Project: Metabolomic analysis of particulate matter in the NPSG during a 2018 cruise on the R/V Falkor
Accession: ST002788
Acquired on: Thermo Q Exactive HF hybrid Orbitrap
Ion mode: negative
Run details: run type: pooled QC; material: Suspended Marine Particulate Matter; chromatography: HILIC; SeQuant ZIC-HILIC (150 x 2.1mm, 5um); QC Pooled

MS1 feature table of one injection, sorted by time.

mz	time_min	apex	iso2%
74.023	7.69	1.2e5	-
76.990	7.70	6.0e5	-
92.024	7.70	4.2e5	-
82.029	7.70	3.5e5	-
68.013	7.70	3.5e5	-
81.045	7.70	3.1e5	-
60.957	7.70	2.9e5	-
105.959	7.70	2.6e5	-
189.077	7.70	2.2e5	-
133.051	7.70	2.0e5	-
75.008	7.70	1.7e5	-
147.067	7.70	1.6e5	-
89.023	7.70	1.4e5	-
133.984	7.70	1.4e5	-
61.037	7.70	1.3e5	-
163.062	7.70	1.3e5	-
284.268	7.70	1.3e5	-
220.179	7.70	1.2e5	-
132.983	7.72	5.4e5	-
306.679	7.72	1.8e5	-
186.078	7.72	1.5e5	-
187.061	7.72	1.3e5	-
61.009	7.75	1.7e5	-
257.103	7.75	8.3e4	-
273.098	7.76	1.4e5	-
61.010	7.78	1.9e5	-
184.967	7.78	1.4e5	-
346.872	7.79	1.7e5	-
119.034	7.79	1.5e5	-
348.870	7.79	1.3e5	-
222.765	7.81	5.6e5	-
134.981	7.81	1.6e5	-
171.138	7.81	1.6e5	-
121.028	7.82	1.5e5	-
134.960	7.84	1.5e5	-
271.119	7.84	1.2e5	-
259.732	7.85	3.0e5	-
241.108	7.85	1.6e5	-
103.039	7.85	1.1e5	-
291.145	7.87	1.0e5	-
136.076	7.87	9.5e4	-
253.093	7.88	2.4e5	-
261.729	7.88	1.4e5	-
217.072	7.88	8.3e4	-
257.734	7.90	3.1e5	-
89.023	7.90	1.6e5	-
200.921	7.90	1.2e5	-
61.027	7.91	2.7e5	-
226.761	7.91	1.2e5	-
140.933	7.91	1.1e5	-
185.154	7.91	1.0e5	-
255.736	7.93	1.4e5	-
157.086	7.94	7.7e4	-
198.924	7.96	3.0e5	-
180.812	7.96	2.4e5	-
162.840	7.96	2.0e5	-
215.781	7.96	1.7e5	-
156.942	7.96	1.1e5	-
123.901	7.97	2.0e5	-
83.049	7.97	1.0e5	-
165.019	7.97	9.1e4	-
60.870	7.99	5.4e5	-
213.784	7.99	1.9e5	-
132.920	7.99	1.2e5	-
136.876	8.02	5.3e5	-
178.815	8.02	4.9e5	-
199.097	8.02	7.8e4	-
76.958	8.04	3.0e5	-
176.817	8.04	2.9e5	-
65.997	8.04	2.0e5	-
198.078	8.04	1.0e5	-
235.119	8.04	9.7e4	-
160.842	8.05	3.8e5	-
134.894	8.05	2.2e5	-
229.108	8.05	1.1e5	-
60.979	8.05	9.9e4	-
60.974	8.05	9.8e4	-
68.013	8.07	2.3e5	-
124.051	8.07	1.5e5	-
144.056	8.07	1.4e5	-
211.786	8.07	1.4e5	-
118.951	8.07	1.2e5	-
132.951	8.08	1.8e5	-
264.737	8.08	1.6e5	-
84.008	8.08	1.1e5	-
201.858	8.08	8.3e4	-
114.019	8.10	1.0e5	-
193.071	8.10	1.0e5	-
145.051	8.11	6.9e5	-
60.870	8.11	4.4e5	-
130.040	8.11	3.9e5	-
148.051	8.11	3.8e5	-
131.035	8.11	3.6e5	-
133.051	8.11	3.4e5	-
121.051	8.11	3.4e5	-
171.067	8.11	3.3e5	-
118.040	8.11	3.1e5	-
122.035	8.11	2.7e5	-
147.067	8.11	1.9e5	-
66.009	8.11	1.8e5	-
98.024	8.11	1.7e5	-
93.008	8.11	1.6e5	-
146.035	8.11	1.4e5	-
125.035	8.11	1.4e5	-
90.009	8.11	1.4e5	-
162.067	8.11	1.3e5	-
158.844	8.11	1.3e5	-
187.061	8.11	1.3e5	-
116.024	8.11	1.3e5	-
172.062	8.11	1.3e5	-
96.056	8.11	1.2e5	-
137.035	8.11	9.9e4	-
134.917	8.11	9.9e4	-
97.977	8.11	8.5e4	-
136.877	8.13	7.0e5	-
220.786	8.13	6.9e5	-
163.062	8.13	2.2e5	-
262.739	8.13	1.8e5	-
186.078	8.13	1.8e5	-
358.856	8.13	1.2e5	-
61.017	8.14	2.2e5	-
133.040	8.14	1.3e5	-
374.869	8.14	1.2e5	-
61.004	8.14	1.1e5	-
216.791	8.16	4.4e5	-
167.836	8.16	3.1e5	-
152.915	8.16	1.2e5	-
156.873	8.16	1.0e5	-
128.034	8.16	9.0e4	-
169.833	8.17	2.7e5	-
115.039	8.17	1.3e5	-
171.831	8.19	2.0e5	-
150.918	8.19	1.5e5	-
135.970	8.19	1.4e5	-
376.867	8.19	1.3e5	-
96.953	8.19	8.2e4	-
165.019	8.19	8.0e4	-
101.034	8.19	7.1e4	-
291.145	8.20	8.4e4	-
227.339	8.22	1.5e5	-
138.066	8.22	1.1e5	-
208.934	8.23	4.5e5	-
222.784	8.23	2.4e5	-
219.790	8.23	1.1e5	-
152.947	8.23	1.0e5	-
256.236	8.23	7.8e4	-
134.864	8.25	6.0e5	-
65.013	8.25	2.8e5	-
136.862	8.25	2.7e5	-
140.872	8.25	2.7e5	-
93.960	8.25	1.9e5	-
221.787	8.25	8.3e4	-
146.071	8.25	7.2e4	-
110.035	8.26	1.6e5	-
150.950	8.26	1.5e5	-
149.046	8.26	9.5e4	-
202.073	8.26	8.4e4	-
96.008	8.26	7.2e4	-
178.833	8.28	4.3e5	-
286.912	8.28	1.3e5	-
60.980	8.28	9.7e4	-
173.842	8.31	2.5e5	-
131.035	8.32	2.2e5	-
232.925	8.32	1.5e5	-
227.340	8.32	9.6e4	-
136.076	8.32	7.0e4	-
124.051	8.34	1.2e5	-
121.040	8.34	7.6e4	-
96.921	8.35	6.8e5	-
188.879	8.35	2.4e5	-
270.760	8.35	1.4e5	-
268.762	8.35	1.1e5	-
172.957	8.35	1.0e5	-
227.810	8.37	6.9e4	-
128.034	8.37	6.8e4	-
312.909	8.38	5.1e5	-
224.812	8.38	2.8e5	-
210.931	8.38	1.9e5	-
332.916	8.38	1.8e5	-
257.925	8.38	8.8e4	-
137.035	8.38	8.2e4	-
94.956	8.40	5.7e5	-
222.815	8.40	1.6e5	-
190.877	8.40	1.4e5	-
284.768	8.40	7.4e4	-
116.024	8.40	7.2e4	-
208.843	8.41	1.3e5	-
336.899	8.41	1.2e5	-
225.813	8.41	7.9e4	-
347.171	8.41	7.1e4	-
60.870	8.43	2.4e5	-
131.035	8.43	2.3e5	-
158.908	8.43	7.4e4	-
89.013	8.43	6.9e4	-
155.001	8.45	1.7e5	-
93.008	8.45	1.1e5	-
95.024	8.45	1.1e5	-
246.807	8.45	7.7e4	-
330.919	8.46	4.2e5	-
152.883	8.46	2.6e5	-
226.809	8.46	2.2e5	-
228.806	8.46	1.4e5	-
188.847	8.46	1.2e5	-
61.002	8.48	2.4e5	-
170.913	8.48	2.0e5	-
311.912	8.48	1.5e5	-
204.848	8.48	1.2e5	-
172.878	8.48	8.6e4	-
111.019	8.48	8.3e4	-
314.906	8.49	2.2e5	-
276.932	8.49	9.7e4	-
307.140	8.49	9.4e4	-
117.055	8.49	7.0e4	-
60.983	8.51	5.0e5	-
150.886	8.51	3.4e5	-
258.921	8.51	2.8e5	-
187.097	8.51	1.8e5	-
170.881	8.51	1.8e5	-
154.880	8.51	1.3e5	-
214.859	8.51	1.2e5	-
114.019	8.51	7.5e4	-
284.268	8.51	7.5e4	-
271.119	8.51	7.4e4	-
108.936	8.52	1.4e5	-
212.862	8.52	1.1e5	-
172.910	8.52	8.3e4	-
329.923	8.54	1.0e5	-
266.804	8.54	8.1e4	-
168.884	8.55	1.6e5	-
93.960	8.57	1.8e5	-
190.844	8.57	9.0e4	-
254.939	8.57	8.9e4	-
270.798	8.57	8.0e4	-
234.931	8.57	7.4e4	-
186.882	8.58	2.0e5	-
198.954	8.60	4.8e5	-
252.942	8.60	1.9e5	-
168.916	8.61	2.2e5	-
244.083	8.61	1.6e5	-
227.339	8.61	9.1e4	-
144.056	8.61	7.6e4	-
92.024	8.64	3.3e5	-
122.035	8.64	1.6e5	-
197.958	8.64	1.3e5	-
95.024	8.64	9.3e4	-
172.062	8.64	7.9e4	-
172.028	8.64	7.3e4	-
61.010	8.64	6.9e4	-
217.048	8.66	2.4e5	-
268.801	8.71	9.3e4	-
169.917	8.71	7.4e4	-
206.846	8.74	1.7e5	-
131.035	8.74	1.7e5	-
219.045	8.75	8.4e4	-
61.027	8.75	8.1e4	-
132.867	8.77	5.8e5	-
289.070	8.77	1.3e5	-
246.057	8.77	1.2e5	-
111.926	8.86	5.1e5	-
200.931	8.89	7.4e4	-
198.934	8.92	7.0e4	-
146.071	8.94	7.1e4	-
131.035	8.98	2.0e5	-
90.009	8.98	9.7e4	-
116.024	8.98	7.8e4	-
60.983	9.00	1.7e5	-
186.850	9.03	7.8e4	-
60.983	9.12	1.2e5	-
132.056	9.13	1.8e5	-
61.001	9.13	1.1e5	-
167.020	9.15	1.0e5	-
74.939	9.16	4.0e5	-
110.035	9.16	7.1e4	-
154.017	9.18	8.9e4	-
89.969	9.19	5.1e5	-
123.901	9.23	1.8e5	-
838.673	9.26	1.8e5	-
839.339	9.26	1.6e5	-
409.987	9.26	1.1e5	-
785.004	9.26	1.1e5	-
801.340	9.26	1.0e5	-
463.988	9.26	1.0e5	-
357.982	9.26	8.7e4	-
692.671	9.26	8.2e4	-
570.992	9.26	7.0e4	-
127.942	9.27	9.6e4	-
802.006	9.27	7.8e4	-
622.000	9.27	7.5e4	-
123.948	9.29	2.7e5	-
125.945	9.29	2.6e5	-
106.922	9.29	1.8e5	-
303.980	9.29	1.8e5	-
695.334	9.29	1.7e5	62
330.482	9.29	1.7e5	-
464.987	9.29	1.4e5	35
91.966	9.29	1.4e5	-
461.991	9.29	1.1e5	-
658.001	9.29	8.5e4	-
382.486	9.29	8.4e4	-
498.326	9.29	8.1e4	-
730.003	9.29	7.7e4	-
491.489	9.29	7.7e4	-
305.977	9.29	7.7e4	-
407.990	9.29	7.6e4	-
643.661	9.29	7.0e4	-
89.968	9.30	7.0e5	-
144.969	9.30	4.4e5	-
197.973	9.30	4.3e5	-
838.006	9.30	2.7e5	69
836.010	9.30	2.4e5	-
329.483	9.30	2.4e5	-
301.983	9.30	2.2e5	-
355.985	9.30	1.9e5	-
694.668	9.30	1.9e5	60
356.983	9.30	1.8e5	-
695.999	9.30	1.8e5	-
354.986	9.30	1.6e5	-
462.990	9.30	1.6e5	-
246.982	9.30	1.5e5	-
331.480	9.30	1.4e5	-
498.991	9.30	1.4e5	-
693.336	9.30	1.4e5	-
250.976	9.30	1.4e5	-
783.007	9.30	1.3e5	-
515.993	9.30	1.1e5	81
499.656	9.30	1.1e5	-
408.988	9.30	9.2e4	-
497.660	9.30	8.8e4	-
383.485	9.30	8.4e4	-
802.671	9.30	7.6e4	-
677.666	9.30	7.3e4	-
328.485	9.32	2.2e5	-
108.919	9.32	1.8e5	-
836.676	9.32	1.7e5	-
694.002	9.32	1.6e5	-
596.497	9.32	1.3e5	48
460.993	9.32	1.2e5	-
327.486	9.32	1.2e5	-
199.970	9.32	1.0e5	-
489.492	9.32	9.5e4	-
299.986	9.32	9.3e4	-
659.333	9.32	8.5e4	-
436.488	9.32	7.7e4	-
358.981	9.32	7.7e4	-
500.322	9.32	7.6e4	-
677.000	9.32	7.6e4	-
659.998	9.32	7.6e4	-
641.665	9.32	7.2e4	-
551.995	9.32	7.2e4	-
660.664	9.32	7.1e4	-
834.678	9.32	7.1e4	-
435.490	9.32	7.0e4	-
834.014	9.32	6.8e4	-
623.996	9.33	1.2e5	55
490.490	9.33	9.1e4	-
642.330	9.33	7.5e4	-
128.998	9.35	1.4e5	-
130.995	9.35	1.1e5	-
622.998	9.35	8.2e4	-
783.672	9.35	7.8e4	-
437.486	9.35	7.3e4	-
784.339	9.36	7.9e4	-
88.003	9.36	7.2e4	-
148.863	9.38	3.9e5	-
63.991	9.38	8.0e4	-
78.918	9.39	4.4e5	-
136.880	9.46	2.6e5	-
96.921	9.47	5.3e5	-
130.916	9.47	7.4e4	-
130.860	9.50	7.1e4	-
136.880	9.53	2.7e5	-
252.942	9.53	8.5e4	-
184.007	9.53	7.4e4	-
126.903	9.55	6.5e5	-
191.877	9.55	8.5e4	-
159.905	9.56	2.1e5	-
172.910	9.56	1.9e5	-
98.973	9.56	9.4e4	-
258.921	9.56	7.4e4	-
213.862	9.56	7.3e4	-
186.882	9.58	5.5e5	-
320.732	9.58	2.7e5	-
212.862	9.58	2.6e5	-
318.735	9.58	1.9e5	-
189.880	9.58	1.8e5	-
322.729	9.58	1.7e5	-
312.909	9.58	1.7e5	-
171.914	9.58	1.5e5	-
215.860	9.58	1.3e5	-
188.847	9.58	1.2e5	-
280.774	9.58	1.1e5	-
186.850	9.58	8.9e4	-
292.072	9.58	8.6e4	-
190.844	9.58	8.3e4	-
150.886	9.58	7.1e4	-
168.916	9.59	5.9e5	-
170.913	9.59	5.7e5	-
204.848	9.59	4.9e5	-
190.877	9.59	4.1e5	-
214.859	9.59	3.6e5	-
